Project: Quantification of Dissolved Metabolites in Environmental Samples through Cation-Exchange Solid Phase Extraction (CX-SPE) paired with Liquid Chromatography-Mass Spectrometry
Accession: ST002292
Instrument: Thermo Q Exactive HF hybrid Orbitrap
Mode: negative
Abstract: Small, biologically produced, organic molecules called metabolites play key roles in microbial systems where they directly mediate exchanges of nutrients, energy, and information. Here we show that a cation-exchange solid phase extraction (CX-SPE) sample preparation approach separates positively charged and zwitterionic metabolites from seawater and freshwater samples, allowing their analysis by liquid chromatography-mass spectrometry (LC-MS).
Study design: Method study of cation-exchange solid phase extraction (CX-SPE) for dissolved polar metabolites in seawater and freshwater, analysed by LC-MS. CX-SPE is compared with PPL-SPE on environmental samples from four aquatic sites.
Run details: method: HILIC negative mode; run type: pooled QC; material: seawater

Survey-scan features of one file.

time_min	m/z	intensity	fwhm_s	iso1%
0.58	167.053	1.1e5	9	-
0.58	227.160	5.7e4	8	-
0.58	61.036	5.7e4	8	-
0.58	281.249	5.5e4	81	-
0.58	152.071	5.0e4	46	-
0.61	94.040	5.4e4	36	-
0.63	122.035	1.8e5	5	-
0.63	312.012	6.7e4	54	-
0.63	76.003	6.7e4	24	-
0.63	92.032	6.6e4	19	-
0.63	134.059	5.8e4	21	-
0.63	168.030	4.4e4	75	-
0.64	226.108	1.0e5	85	-
0.64	115.014	4.5e4	45	-
0.64	137.046	4.4e4	38	-
0.66	272.019	1.3e5	81	-
0.66	378.146	6.0e4	5	-
0.66	212.015	5.9e4	16	-
0.66	101.035	4.9e4	26	-
0.66	228.205	4.6e4	60	-
0.71	117.055	4.5e4	72	-
0.72	69.008	1.4e5	13	-
0.72	76.987	9.3e4	7	-
0.79	61.001	3.2e5	14	-
0.79	148.062	9.0e4	11	-
0.79	61.027	7.5e4	8	-
0.79	140.046	5.2e4	45	-
0.79	241.218	4.7e4	76	-
0.79	241.085	4.6e4	10	-
0.80	93.045	5.1e4	37	-
0.80	94.004	4.1e4	16	-
0.80	235.953	4.1e4	46	-
0.82	227.148	4.1e4	9	-
0.85	337.906	1.0e5	74	-
0.85	215.010	7.3e4	17	-
0.87	227.105	5.0e4	23	-
0.88	177.078	1.6e5	24	-
0.88	144.056	1.5e5	31	-
0.88	216.089	8.5e4	19	-
0.88	187.097	5.7e4	48	-
0.88	203.093	5.4e4	11	-
0.88	121.059	5.0e4	5	-
0.88	189.089	4.1e4	17	-
0.90	142.040	7.3e4	23	-
0.91	61.017	3.0e5	6	-
0.91	206.163	7.7e4	78	-
0.95	227.138	4.4e4	7	-
0.96	386.183	4.1e4	32	-
1.01	143.034	7.7e4	87	-
1.01	210.932	4.4e4	28	-
1.01	157.086	4.2e4	33	-
1.02	208.934	8.9e4	53	-
1.02	140.071	7.6e4	61	-
1.02	208.043	4.0e4	35	-
1.04	66.009	2.8e5	12	-
1.06	122.035	2.3e5	33	-
1.07	227.131	5.0e4	9	-
1.09	154.947	1.3e5	66	-
1.09	167.053	1.1e5	26	-
1.09	169.833	6.8e4	32	-
1.10	337.331	8.2e4	82	-
1.10	109.051	8.0e4	15	-
1.10	146.054	5.2e4	61	-
1.10	94.004	5.1e4	16	-
1.10	471.943	5.0e4	31	-
1.10	129.030	4.9e4	67	-
1.10	137.046	4.8e4	22	-
1.10	66.017	4.4e4	15	-
1.10	171.831	4.2e4	52	-
1.12	146.965	8.1e4	21	-
1.12	61.027	6.1e4	27	-
1.12	257.239	3.9e4	41	-
1.14	187.073	3.9e4	14	-
1.17	61.001	2.0e5	5	-
1.17	212.016	5.6e4	9	-
1.18	76.987	1.1e5	18	-
1.18	134.059	4.8e4	35	-
1.18	227.105	4.0e4	12	-
1.22	167.053	1.0e5	11	-
1.23	339.905	5.3e4	32	-
1.25	99.044	4.0e4	17	-
1.29	167.836	5.8e4	63	-
1.29	326.188	5.5e4	72	-
1.31	311.169	2.9e5	49	17
1.31	119.034	6.2e4	25	-
1.31	328.156	5.5e4	15	-
1.31	449.143	4.5e4	9	-
1.33	265.148	1.9e5	8	-
1.33	297.153	1.5e5	12	-
1.34	256.021	7.1e4	7	-
1.34	236.031	5.6e4	5	-
1.36	379.068	8.8e4	8	-
1.36	393.081	7.3e4	8	-
1.36	334.182	7.3e4	7	-
1.36	61.027	6.3e4	13	-
1.36	170.101	5.3e4	13	-
1.36	265.158	4.4e4	12	-
1.36	293.078	4.2e4	4	-
1.37	421.112	2.7e5	8	28
1.37	252.088	2.7e5	8	-
